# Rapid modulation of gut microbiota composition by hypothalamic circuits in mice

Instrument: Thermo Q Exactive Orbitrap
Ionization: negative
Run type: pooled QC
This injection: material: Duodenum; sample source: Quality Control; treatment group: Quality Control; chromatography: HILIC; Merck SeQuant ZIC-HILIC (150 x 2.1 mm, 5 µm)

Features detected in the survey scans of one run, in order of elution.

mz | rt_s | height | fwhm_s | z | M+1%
125.067 | 669 | 1.1e5 | 13 | - | -
233.930 | 669 | 9.6e4 | 25 | - | -
514.284 | 669 | 9.3e4 | 25 | - | -
84.952 | 669 | 8.9e4 | 13 | - | -
372.189 | 669 | 8.8e4 | 16 | - | -
432.210 | 669 | 8.8e4 | 9 | - | -
159.067 | 669 | 7.3e4 | 38 | - | -
112.042 | 669 | 7.3e4 | 28 | - | -
249.942 | 669 | 7.2e4 | 32 | - | -
137.026 | 669 | 7.1e4 | 28 | - | -
103.005 | 669 | 6.8e4 | 28 | - | -
73.030 | 669 | 6.1e4 | 32 | - | -
245.947 | 669 | 6.0e4 | 25 | - | -
286.141 | 669 | 4.9e4 | 22 | - | -
139.005 | 669 | 4.5e4 | 28 | - | -
171.068 | 669 | 4.4e4 | 28 | - | -
196.029 | 672 | 4.1e5 | 9 | - | -
68.996 | 672 | 3.5e5 | 16 | - | -
256.050 | 672 | 2.9e5 | 12 | - | -
302.047 | 672 | 1.8e5 | 13 | - | -
144.068 | 672 | 1.5e5 | 45 | - | -
83.026 | 672 | 1.2e5 | 41 | - | -
260.125 | 672 | 1.0e5 | 16 | - | -
72.993 | 672 | 8.2e4 | 22 | - | -
215.140 | 672 | 7.4e4 | 38 | - | -
267.953 | 672 | 6.2e4 | 28 | - | -
304.236 | 672 | 5.5e4 | 48 | - | -
126.021 | 672 | 5.0e4 | 28 | - | -
183.005 | 672 | 4.3e4 | 41 | - | -
214.024 | 675 | 1.5e5 | 13 | - | -
190.095 | 675 | 5.0e4 | 64 | - | -
255.010 | 675 | 4.8e4 | 22 | - | -
176.040 | 675 | 3.7e4 | 22 | - | -
89.044 | 678 | 5.7e5 | 13 | - | -
283.113 | 678 | 4.2e5 | 13 | - | -
273.020 | 678 | 2.3e5 | 38 | - | -
453.286 | 678 | 6.9e4 | 189 | - | -
301.152 | 678 | 6.8e4 | 25 | - | -
185.058 | 678 | 4.4e4 | 16 | - | -
69.009 | 678 | 2.7e4 | 38 | - | -
